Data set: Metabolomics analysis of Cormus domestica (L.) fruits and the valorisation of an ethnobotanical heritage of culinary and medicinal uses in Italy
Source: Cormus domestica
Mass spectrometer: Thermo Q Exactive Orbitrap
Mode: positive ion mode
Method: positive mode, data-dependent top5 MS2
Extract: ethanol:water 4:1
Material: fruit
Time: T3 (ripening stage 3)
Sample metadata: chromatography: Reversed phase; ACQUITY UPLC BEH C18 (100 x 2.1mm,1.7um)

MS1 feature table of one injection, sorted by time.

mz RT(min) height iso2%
491.2993 5.36 1.2e6 -
227.1752 5.36 7.1e5 -
232.1542 5.37 2.8e6 -
260.1856 5.37 2.0e6 -
239.0888 5.37 1.6e6 -
181.1222 5.37 1.4e6 -
157.0859 5.37 1.1e6 -
171.1019 5.37 1.0e6 -
215.1278 5.37 9.8e5 -
197.0782 5.39 1.8e6 -
357.1519 5.39 1.4e6 -
305.1359 5.39 6.3e5 -
285.1308 5.40 3.4e6 -
211.0937 5.40 1.3e6 -
290.1962 5.40 1.2e6 -
337.1620 5.40 1.1e6 -
287.1465 5.40 1.0e6 -
503.2097 5.40 1.0e6 -
417.1730 5.40 9.4e5 -
199.1330 5.40 4.7e5 -
311.1465 5.42 2.4e6 -
343.1363 5.42 2.0e6 -
221.1146 5.42 1.6e6 -
336.2015 5.42 8.3e5 -
357.1310 5.42 6.4e5 -
292.7227 5.43 3.2e6 -
584.4381 5.43 2.6e6 -
364.2327 5.43 5.3e5 -
399.1988 5.44 5.5e6 -
281.0995 5.44 2.0e6 -
377.2169 5.44 1.3e6 -
215.1641 5.44 9.7e5 -
297.1309 5.44 9.3e5 -
90.9766 5.44 7.9e5 -
197.1535 5.44 7.3e5 -
276.1441 5.44 5.9e5 -
304.1754 5.44 4.9e5 -
209.1145 5.46 5.6e6 -
274.2012 5.46 2.9e6 -
246.1699 5.46 2.9e6 -
229.1434 5.46 2.6e6 -
187.1328 5.46 2.1e6 -
453.1728 5.46 1.5e6 -
211.1330 5.46 1.3e6 -
193.1223 5.46 1.2e6 -
345.1309 5.46 9.9e5 -
352.2328 5.46 9.6e5 -
324.2016 5.46 8.7e5 -
232.1906 5.46 6.7e5 -
302.1962 5.46 4.9e5 -
183.1379 5.46 4.7e5 -
371.1675 5.47 3.8e6 -
369.1518 5.47 2.0e6 -
327.1413 5.47 1.2e6 -
411.1988 5.47 9.5e5 -
267.0992 5.47 6.7e5 -
327.1777 5.48 8.2e5 -
517.2253 5.48 6.3e5 -
268.0415 5.50 2.3e6 -
339.1413 5.50 1.5e6 -
272.5416 5.50 1.3e6 -
503.0587 5.50 7.1e5 -
129.1272 5.50 5.1e5 -
443.2249 5.50 4.7e5 -
487.2147 5.51 5.1e6 -
389.1780 5.51 1.7e6 -
143.0337 5.51 1.4e6 -
482.2594 5.51 6.2e5 -
485.0681 5.51 6.0e5 -
141.1272 5.51 5.2e5 -
260.1856 5.52 4.7e6 -
232.1542 5.52 2.1e6 -
207.0988 5.52 1.5e6 -
97.0647 5.52 1.4e6 -
215.1278 5.52 1.4e6 -
140.0681 5.52 1.3e6 -
289.1645 5.52 9.2e5 -
281.1358 5.54 1.6e6 -
345.1518 5.55 3.8e6 -
325.0572 5.55 2.8e6 -
286.2012 5.55 1.4e6 -
258.1699 5.55 1.3e6 -
339.1890 5.55 1.2e6 -
317.0688 5.55 5.2e5 -
597.2306 5.55 4.8e5 -
334.0626 5.57 1.9e6 -
630.1339 5.57 1.6e6 -
70.3481 5.57 8.1e5 -
397.1832 5.57 8.0e5 -
359.1674 5.57 7.7e5 -
631.1262 5.57 7.4e5 -
649.1160 5.57 6.9e5 -
70.3470 5.57 6.9e5 -
341.0704 5.57 6.7e5 -
449.1073 5.57 5.3e5 -
333.0434 5.57 4.7e5 -
153.1272 5.58 2.2e6 -
301.0342 5.58 1.9e6 -
325.1256 5.58 1.4e6 -
285.1674 5.58 7.0e5 -
315.1800 5.58 6.0e5 -
413.2143 5.58 4.7e5 -
348.2015 5.58 4.7e5 -
271.1514 5.59 2.7e6 -
211.0937 5.59 2.3e6 -
399.1988 5.59 1.5e6 -
243.0757 5.59 1.5e6 -
343.1726 5.59 1.4e6 -
129.0908 5.59 1.3e6 -
235.0939 5.59 1.2e6 -
305.1358 5.59 1.0e6 -
342.1604 5.59 7.7e5 -
383.1674 5.59 7.3e5 -
339.1777 5.59 5.6e5 -
249.1095 5.61 2.5e6 -
424.2778 5.61 1.5e6 -
415.1937 5.61 1.2e6 -
272.1854 5.61 6.7e5 -
281.1722 5.61 6.4e5 -
244.1542 5.61 5.4e5 -
257.1721 5.62 3.1e6 -
173.9847 5.62 2.7e6 -
339.7674 5.62 1.2e6 -
332.2582 5.62 1.2e6 -
199.1691 5.62 6.6e5 -
341.1570 5.63 4.5e6 -
395.1674 5.63 4.2e6 -
318.2274 5.63 1.8e6 -
263.1253 5.63 1.8e6 -
336.2014 5.63 1.1e6 -
193.1225 5.63 1.0e6 -
241.1433 5.63 8.0e5 -
364.2327 5.63 6.1e5 -
357.1308 5.63 5.4e5 -
277.1409 5.65 1.7e6 -
255.1588 5.65 1.3e6 -
133.1010 5.65 9.1e5 -
93.0698 5.65 7.5e5 -
300.2169 5.65 6.8e5 -
331.1728 5.65 6.8e5 -
369.1882 5.65 5.0e5 -
196.1305 5.65 4.8e5 -
161.0596 5.65 4.7e5 -
229.1408 5.66 6.0e6 -
229.0746 5.66 4.6e6 -
449.1990 5.66 2.4e6 -
405.3145 5.66 2.2e6 -
253.0410 5.66 2.0e6 -
416.3055 5.66 2.0e6 -
245.0470 5.66 1.7e6 -
115.0388 5.66 1.5e6 -
487.2147 5.66 1.3e6 -
207.1589 5.66 1.2e6 -
444.2436 5.66 1.2e6 -
325.1620 5.66 1.1e6 -
255.0380 5.66 1.0e6 -
261.1096 5.66 7.8e5 -
252.2168 5.66 6.6e5 -
174.1487 5.66 5.9e5 -
85.0647 5.66 5.7e5 -
165.0906 5.66 5.1e5 -
83.0854 5.67 2.1e6 -
352.2328 5.67 1.7e6 -
324.2015 5.67 1.6e6 -
345.1309 5.67 1.4e6 -
103.0753 5.67 1.2e6 -
387.1987 5.67 1.0e6 -
145.1222 5.67 5.6e5 -
243.1702 5.69 4.8e6 -
493.2252 5.70 1.6e6 -
173.1535 5.70 9.9e5 -
181.0286 5.70 9.3e5 -
471.2432 5.70 6.4e5 -
415.1936 5.72 5.2e6 -
213.1457 5.72 2.9e6 -
231.1589 5.72 2.5e6 -
279.1567 5.72 9.7e5 -
134.9963 5.73 5.4e6 -
292.2269 5.73 4.1e6 -
115.0388 5.73 1.5e6 -
143.0337 5.73 1.4e6 -
162.9915 5.73 1.3e6 -
385.1830 5.73 8.9e5 -
341.1932 5.73 8.8e5 -
636.4307 5.73 7.3e5 -
305.1357 5.73 6.0e5 -
249.1095 5.74 3.5e6 -
371.1674 5.74 2.6e6 -
227.1276 5.74 2.2e6 -
141.0909 5.74 1.9e6 -
131.0338 5.74 8.5e5 -
272.1854 5.74 7.6e5 -
435.0918 5.74 6.6e5 -
604.4042 5.74 5.9e5 -
457.0738 5.74 5.6e5 -
244.1542 5.74 4.9e5 -
318.2274 5.76 2.1e6 -
419.0946 5.76 1.4e6 -
373.3171 5.76 1.4e6 -
147.0439 5.76 1.1e6 -
179.0703 5.76 7.1e5 -
414.1391 5.76 6.9e5 -
215.0550 5.76 5.1e5 -
313.1256 5.76 5.0e5 -
366.2129 5.76 4.7e5 -
155.1065 5.77 3.7e6 -
545.1991 5.77 2.1e6 -
187.1327 5.77 2.0e6 -
267.1201 5.77 2.0e6 -
173.1171 5.77 1.5e6 -
197.0781 5.77 1.5e6 -
342.2638 5.77 7.9e5 -
290.1961 5.77 6.3e5 -
215.1275 5.77 4.8e5 -
360.2556 5.78 5.5e6 -
262.2012 5.78 3.2e6 -
99.0803 5.78 2.5e6 -
697.5221 5.78 1.8e6 -
255.0992 5.78 7.1e5 -
371.2466 5.78 6.7e5 -
431.1675 5.78 6.4e5 -
719.5040 5.78 6.2e5 -
234.1699 5.78 5.4e5 -
215.0700 5.78 5.2e5 -
355.1726 5.80 5.8e6 -
163.0752 5.80 3.9e6 -
131.0490 5.80 2.4e6 -
401.2145 5.80 2.3e6 -
397.1256 5.80 2.0e6 -
162.9914 5.80 1.2e6 -
318.1910 5.80 8.4e5 -
241.1043 5.80 6.7e5 -
627.2411 5.80 4.9e5 -
153.1272 5.81 3.6e6 -
517.2254 5.81 2.3e6 -
323.1464 5.81 2.2e6 -
350.2175 5.81 1.1e6 -
512.2700 5.81 1.1e6 -
346.2222 5.81 5.9e5 -
371.1468 5.81 5.6e5 -
233.1146 5.82 1.9e6 -
211.1330 5.82 1.4e6 -
256.1905 5.82 6.8e5 -
228.1593 5.82 6.7e5 -
134.9963 5.84 5.5e6 -
253.1045 5.84 5.0e6 -
273.1671 5.84 4.5e6 -
417.1177 5.84 1.5e6 -
115.0388 5.84 1.4e6 -
267.1567 5.84 1.3e6 -
167.1041 5.84 9.8e5 -
276.1805 5.84 9.1e5 -
309.1672 5.84 8.5e5 -
248.1491 5.84 7.1e5 -
243.1227 5.84 6.8e5 -
151.0753 5.84 5.3e5 -
409.1831 5.84 5.1e5 -
247.0124 5.84 4.8e5 -
311.1829 5.84 4.8e5 -
281.1722 5.85 2.4e6 -
237.1458 5.85 1.3e6 -
208.1906 5.85 1.2e6 -
321.1308 5.85 1.1e6 -
251.1851 5.85 1.0e6 -
163.1327 5.87 5.9e6 -
313.1621 5.87 5.7e6 -
471.0896 5.87 3.0e6 -
173.9847 5.87 3.0e6 -
107.0702 5.87 1.1e6 -
341.1934 5.87 8.7e5 -
101.0960 5.87 6.7e5 -
299.1832 5.87 6.1e5 -
259.1903 5.87 5.4e5 -
180.1593 5.87 4.9e5 -
449.1067 5.88 3.1e6 -
216.1593 5.88 2.6e6 -
177.0545 5.88 1.0e6 -
137.1324 5.88 8.3e5 -
238.1411 5.88 6.7e5 -
131.0338 5.88 6.5e5 -
611.4854 5.89 4.5e6 -
294.7087 5.89 3.4e6 -
310.6770 5.89 2.7e6 -
314.6739 5.89 2.3e6 -
604.3830 5.89 1.7e6 -
311.6772 5.89 1.3e6 -
316.1744 5.89 6.6e5 -
310.1715 5.89 5.7e5 -
583.4542 5.91 3.4e6 -
183.1016 5.91 1.6e6 -
289.0707 5.91 1.5e6 -
143.0337 5.91 1.3e6 -
207.0988 5.91 1.2e6 -
294.7019 5.91 9.3e5 -
295.1516 5.92 5.5e6 -
332.2583 5.92 1.7e6 -
318.2274 5.92 1.3e6 -
277.1410 5.92 1.2e6 -
396.3093 5.92 8.8e5 -
318.1909 5.92 7.8e5 -
225.1485 5.92 5.9e5 -
239.1251 5.94 6.1e6 -
275.0913 5.94 4.7e6 -
257.1357 5.94 3.0e6 -
459.1259 5.94 2.5e6 -
299.1478 5.94 1.7e6 -
461.8565 5.94 1.4e6 -
225.1093 5.94 1.0e6 -
172.2058 5.95 5.7e6 -
321.1307 5.95 4.7e6 -
107.0854 5.95 4.4e6 -
151.1116 5.95 3.8e6 -
289.1644 5.95 2.1e6 -
473.1991 5.95 1.6e6 -
183.0780 5.95 1.4e6 -
191.1039 5.95 1.2e6 -
149.0960 5.95 1.0e6 -
472.8475 5.95 9.9e5 -
205.0604 5.95 8.8e5 -
135.0803 5.95 8.1e5 -
169.1222 5.96 3.9e6 -
126.9813 5.96 2.0e6 -
111.1167 5.96 1.9e6 -
129.1272 5.96 1.7e6 -
162.9915 5.96 1.3e6 -
297.1309 5.96 1.2e6 -
307.1514 5.96 9.2e5 -
352.2327 5.96 6.3e5 -
246.2062 5.96 5.6e5 -
201.0884 5.96 5.4e5 -
309.1671 5.98 1.6e6 -
161.0959 5.98 1.6e6 -
179.1068 5.98 9.5e5 -
261.1096 5.98 9.5e5 -
284.1854 5.98 6.7e5 -
463.2146 5.99 9.9e5 -
393.1881 5.99 4.7e5 -
242.2840 6.00 3.0e6 -
617.1473 6.00 1.7e6 -
195.0868 6.00 8.6e5 -
189.0372 6.00 7.5e5 -
276.2168 6.00 7.0e5 -
323.1464 6.02 3.2e6 -
353.1569 6.02 2.4e6 -
213.1595 6.02 2.3e6 -
595.1654 6.02 1.9e6 -
193.1310 6.02 1.8e6 -
140.0680 6.02 1.2e6 -
149.0232 6.02 8.4e5 -
318.1909 6.02 8.0e5 -
346.2222 6.02 7.9e5 -
395.2037 6.02 7.5e5 -
489.2303 6.02 7.4e5 -
181.0709 6.02 7.1e5 -
449.1074 6.02 6.2e5 -
481.1678 6.03 1.1e6 -
345.1882 6.03 7.1e5 -
441.1731 6.03 6.6e5 -
415.1937 6.03 5.9e5 -
317.0654 6.05 4.1e6 -
340.2593 6.05 3.9e6 -
397.1831 6.05 2.1e6 -
351.2502 6.05 2.0e6 -
345.1519 6.05 1.0e6 -
679.5113 6.05 7.3e5 -
427.7885 6.06 2.1e6 -
332.0651 6.06 1.3e6 -
810.6060 6.06 1.1e6 -
832.5880 6.06 9.6e5 -
355.1725 6.07 2.4e6 -
211.1329 6.07 1.2e6 -
429.1730 6.07 8.4e5 -
348.2566 6.07 6.6e5 -
749.5144 6.07 4.9e5 -
111.1167 6.09 5.9e6 -
129.1272 6.09 5.6e6 -
311.1464 6.09 3.5e6 -
153.1272 6.09 3.1e6 -
326.2172 6.09 2.7e6 -
227.1276 6.09 2.3e6 -
393.1426 6.09 1.8e6 -
347.1465 6.09 1.4e6 -
353.1932 6.09 1.3e6 -
397.2194 6.09 1.3e6 -
143.0337 6.09 1.2e6 -
343.1726 6.09 1.0e6 -
334.2222 6.09 9.1e5 -
233.1146 6.09 8.5e5 -
417.1094 6.09 6.6e5 -
260.1855 6.10 5.6e6 -
487.2146 6.10 5.4e6 -
177.0884 6.10 3.5e6 -
115.0753 6.10 3.0e6 -
309.1906 6.10 2.4e6 -
147.1378 6.10 2.3e6 -
281.1722 6.10 2.2e6 -
482.2592 6.10 8.8e5 -
253.0835 6.10 7.4e5 -
197.1145 6.10 5.8e5 -
352.2327 6.10 4.8e5 -
